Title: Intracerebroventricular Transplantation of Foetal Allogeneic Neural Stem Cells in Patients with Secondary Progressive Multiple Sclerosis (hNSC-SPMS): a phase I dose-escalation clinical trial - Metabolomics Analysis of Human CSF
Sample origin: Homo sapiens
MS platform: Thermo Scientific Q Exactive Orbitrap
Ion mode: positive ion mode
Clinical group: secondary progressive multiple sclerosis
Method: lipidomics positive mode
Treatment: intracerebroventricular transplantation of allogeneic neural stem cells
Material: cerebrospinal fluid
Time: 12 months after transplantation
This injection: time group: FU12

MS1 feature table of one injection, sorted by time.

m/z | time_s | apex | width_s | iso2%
286.009 | 95 | 1.0e5 | 7 | -
194.070 | 95 | 9.6e4 | 11 | -
523.068 | 95 | 9.5e4 | 12 | -
482.405 | 95 | 8.1e4 | 10 | -
291.038 | 95 | 6.5e4 | 10 | -
345.085 | 95 | 6.4e4 | 7 | -
333.085 | 95 | 5.6e4 | 8 | -
150.731 | 95 | 5.3e4 | 5 | -
327.147 | 95 | 5.3e4 | 8 | -
521.137 | 95 | 4.9e4 | 22 | -
437.193 | 95 | 4.6e4 | 12 | -
331.105 | 96 | 2.6e5 | 16 | -
193.050 | 96 | 1.8e5 | 10 | -
235.118 | 96 | 1.7e5 | 8 | -
433.062 | 96 | 1.6e5 | 12 | -
270.068 | 96 | 1.2e5 | 10 | -
290.058 | 96 | 9.4e4 | 8 | -
291.056 | 96 | 9.3e4 | 7 | -
195.068 | 96 | 8.4e4 | 10 | -
358.303 | 96 | 8.1e4 | 13 | -
295.175 | 96 | 7.7e4 | 15 | -
449.079 | 97 | 2.4e5 | 7 | -
140.002 | 97 | 2.0e5 | 47 | -
430.066 | 97 | 1.6e5 | 6 | -
239.076 | 97 | 1.2e5 | 5 | -
255.108 | 97 | 1.1e5 | 16 | -
171.149 | 97 | 5.6e4 | 78 | -
163.063 | 97 | 4.4e4 | 21 | -
435.055 | 98 | 2.5e5 | 7 | -
357.050 | 98 | 2.3e5 | 17 | -
413.073 | 98 | 2.2e5 | 4 | -
361.007 | 98 | 2.0e5 | 6 | -
360.027 | 98 | 1.8e5 | 12 | -
531.273 | 98 | 1.5e5 | 5 | -
441.083 | 98 | 1.4e5 | 5 | -
450.078 | 98 | 1.3e5 | 5 | -
397.293 | 98 | 1.2e5 | 7 | -
473.082 | 98 | 1.2e5 | 7 | -
533.139 | 98 | 1.1e5 | 4 | -
431.348 | 98 | 9.8e4 | 11 | -
427.106 | 98 | 9.4e4 | 5 | -
471.060 | 98 | 9.4e4 | 6 | -
361.025 | 98 | 9.3e4 | 13 | -
326.965 | 98 | 8.3e4 | 5 | -
250.177 | 98 | 4.9e4 | 16 | -
413.266 | 98 | 4.3e4 | 7 | -
373.294 | 100 | 2.6e5 | 9 | -
589.327 | 100 | 2.2e5 | 5 | -
390.321 | 100 | 1.4e5 | 7 | -
185.086 | 100 | 9.0e4 | 68 | -
265.252 | 100 | 7.0e4 | 23 | -
420.331 | 100 | 5.3e4 | 7 | -
489.057 | 100 | 5.2e4 | 11 | -
377.196 | 100 | 5.0e4 | 29 | -
274.274 | 100 | 3.9e4 | 9 | -
342.071 | 101 | 5.3e4 | 7 | -
198.204 | 101 | 4.8e4 | 18 | -
269.211 | 101 | 4.6e4 | 12 | -
322.990 | 101 | 4.6e4 | 10 | -
461.289 | 101 | 4.2e4 | 7 | -
226.109 | 101 | 4.0e4 | 10 | -
387.310 | 102 | 2.0e5 | 6 | -
427.303 | 102 | 1.1e5 | 6 | -
167.048 | 102 | 8.1e4 | 12 | -
479.320 | 102 | 4.8e4 | 10 | -
419.262 | 102 | 4.6e4 | 10 | -
349.000 | 102 | 3.6e4 | 6 | -
635.129 | 103 | 2.4e5 | 6 | -
595.137 | 103 | 1.6e5 | 6 | -
563.090 | 103 | 1.2e5 | 4 | -
186.995 | 103 | 6.0e4 | 9 | -
452.394 | 103 | 4.2e4 | 7 | -
346.126 | 103 | 3.9e4 | 5 | -
241.086 | 105 | 1.3e5 | 33 | -
447.100 | 105 | 1.2e5 | 7 | -
651.102 | 105 | 1.1e5 | 5 | -
542.103 | 105 | 7.8e4 | 7 | -
341.305 | 105 | 6.5e4 | 11 | -
299.258 | 105 | 6.0e4 | 14 | -
264.171 | 105 | 5.2e4 | 11 | -
265.168 | 105 | 4.2e4 | 35 | -
297.278 | 106 | 5.5e4 | 5 | -
438.378 | 106 | 3.5e4 | 7 | -
496.340 | 107 | 1.5e5 | 9 | -
282.279 | 107 | 5.1e4 | 12 | -
435.257 | 108 | 1.6e5 | 5 | -
441.225 | 108 | 9.2e4 | 5 | -
585.203 | 110 | 2.6e5 | 5 | -
536.166 | 110 | 2.6e5 | 5 | -
207.027 | 110 | 1.9e5 | 11 | -
524.136 | 110 | 1.7e5 | 4 | -
705.212 | 110 | 1.1e5 | 6 | -
285.125 | 110 | 1.1e5 | 5 | -
139.123 | 110 | 6.7e4 | 7 | -
203.088 | 110 | 5.1e4 | 45 | -
228.159 | 110 | 5.0e4 | 15 | -
314.342 | 110 | 4.9e4 | 6 | -
139.988 | 110 | 3.2e4 | 10 | -
522.356 | 111 | 2.1e5 | 6 | -
325.022 | 111 | 1.0e5 | 34 | -
704.211 | 111 | 9.8e4 | 46 | -
270.975 | 111 | 7.0e4 | 8 | -
286.989 | 111 | 6.1e4 | 15 | -
370.897 | 112 | 1.7e5 | 13 | -
422.134 | 113 | 2.1e5 | 6 | -
385.243 | 113 | 1.5e5 | 7 | -
632.153 | 113 | 1.5e5 | 10 | -
597.115 | 113 | 1.0e5 | 17 | -
433.083 | 114 | 2.2e5 | 10 | -
270.069 | 114 | 1.6e5 | 10 | -
265.019 | 114 | 1.6e5 | 10 | -
303.253 | 114 | 1.1e5 | 6 | -
345.068 | 114 | 1.1e5 | 17 | -
361.116 | 114 | 8.7e4 | 10 | -
526.432 | 114 | 8.4e4 | 16 | -
203.076 | 114 | 7.3e4 | 61 | -
438.378 | 114 | 6.5e4 | 12 | -
329.007 | 114 | 6.1e4 | 27 | -
230.001 | 116 | 2.8e5 | 13 | -
252.035 | 116 | 2.7e5 | 7 | -
238.078 | 116 | 2.6e5 | 9 | -
285.027 | 116 | 2.5e5 | 7 | -
286.099 | 116 | 2.5e5 | 15 | -
213.061 | 116 | 2.3e5 | 9 | -
230.998 | 116 | 2.3e5 | 7 | -
152.024 | 116 | 2.2e5 | 6 | -
230.981 | 116 | 2.2e5 | 7 | -
239.076 | 116 | 2.2e5 | 5 | -
192.980 | 116 | 2.2e5 | 7 | -
133.013 | 116 | 2.2e5 | 10 | -
181.071 | 116 | 2.0e5 | 4 | -
177.125 | 116 | 2.0e5 | 7 | -
266.087 | 116 | 2.0e5 | 7 | -
303.055 | 116 | 2.0e5 | 7 | -
213.078 | 116 | 1.9e5 | 7 | -
153.003 | 116 | 1.9e5 | 5 | -
252.148 | 116 | 1.9e5 | 7 | -
287.097 | 116 | 1.9e5 | 11 | -
170.034 | 116 | 1.8e5 | 7 | -
308.026 | 116 | 1.8e5 | 13 | -
289.076 | 116 | 1.7e5 | 8 | -
194.030 | 116 | 1.7e5 | 5 | -
147.062 | 116 | 1.7e5 | 13 | -
374.079 | 116 | 1.6e5 | 10 | -
288.079 | 116 | 1.6e5 | 6 | -
522.204 | 116 | 1.5e5 | 7 | -
253.017 | 116 | 1.5e5 | 11 | -
248.988 | 116 | 1.4e5 | 15 | -
193.050 | 116 | 1.4e5 | 6 | -
208.040 | 116 | 1.4e5 | 7 | -
134.639 | 116 | 1.3e5 | 7 | -
235.118 | 116 | 1.3e5 | 7 | -
253.996 | 116 | 1.2e5 | 16 | -
344.087 | 116 | 1.1e5 | 12 | -
545.080 | 116 | 1.1e5 | 9 | -
206.043 | 116 | 1.0e5 | 5 | -
170.117 | 116 | 9.9e4 | 99 | -
194.047 | 116 | 9.5e4 | 5 | -
438.611 | 116 | 9.4e4 | 9 | -
185.086 | 116 | 9.4e4 | 31 | -
536.220 | 116 | 9.2e4 | 7 | -
178.475 | 116 | 9.1e4 | 7 | -
286.009 | 116 | 9.0e4 | 11 | -
247.012 | 116 | 8.3e4 | 6 | -
271.066 | 116 | 8.1e4 | 9 | -
268.089 | 116 | 7.9e4 | 13 | -
254.014 | 116 | 7.8e4 | 11 | -
336.326 | 116 | 6.8e4 | 13 | -
208.026 | 116 | 6.4e4 | 15 | -
706.190 | 117 | 2.2e5 | 5 | -
746.220 | 117 | 1.9e5 | 6 | -
482.404 | 117 | 9.2e4 | 16 | -
605.178 | 118 | 2.8e5 | 5 | -
745.218 | 118 | 2.4e5 | 6 | -
709.148 | 118 | 2.3e5 | 5 | -
523.069 | 118 | 2.3e5 | 5 | -
382.044 | 118 | 2.0e5 | 9 | -
725.122 | 118 | 1.8e5 | 5 | -
361.025 | 118 | 1.6e5 | 13 | -
324.986 | 118 | 1.5e5 | 18 | -
969.213 | 118 | 1.1e5 | 7 | -
228.196 | 118 | 1.0e5 | 102 | -
419.085 | 118 | 9.8e4 | 11 | -
357.300 | 118 | 8.3e4 | 12 | -
295.175 | 118 | 5.4e4 | 9 | -
561.097 | 119 | 2.5e5 | 7 | -
357.050 | 119 | 2.4e5 | 9 | -
525.185 | 119 | 2.4e5 | 5 | -
401.076 | 119 | 2.2e5 | 10 | -
449.097 | 119 | 1.8e5 | 6 | -
167.154 | 119 | 6.8e4 | 33 | -
449.080 | 121 | 2.7e5 | 12 | -
471.060 | 121 | 1.2e5 | 13 | -
441.084 | 121 | 1.0e5 | 6 | -
238.083 | 121 | 6.9e4 | 10 | -
412.094 | 121 | 6.3e4 | 11 | -
589.328 | 122 | 2.5e5 | 7 | -
531.275 | 122 | 1.5e5 | 5 | -
466.104 | 122 | 1.2e5 | 6 | -
655.133 | 123 | 2.6e5 | 5 | -
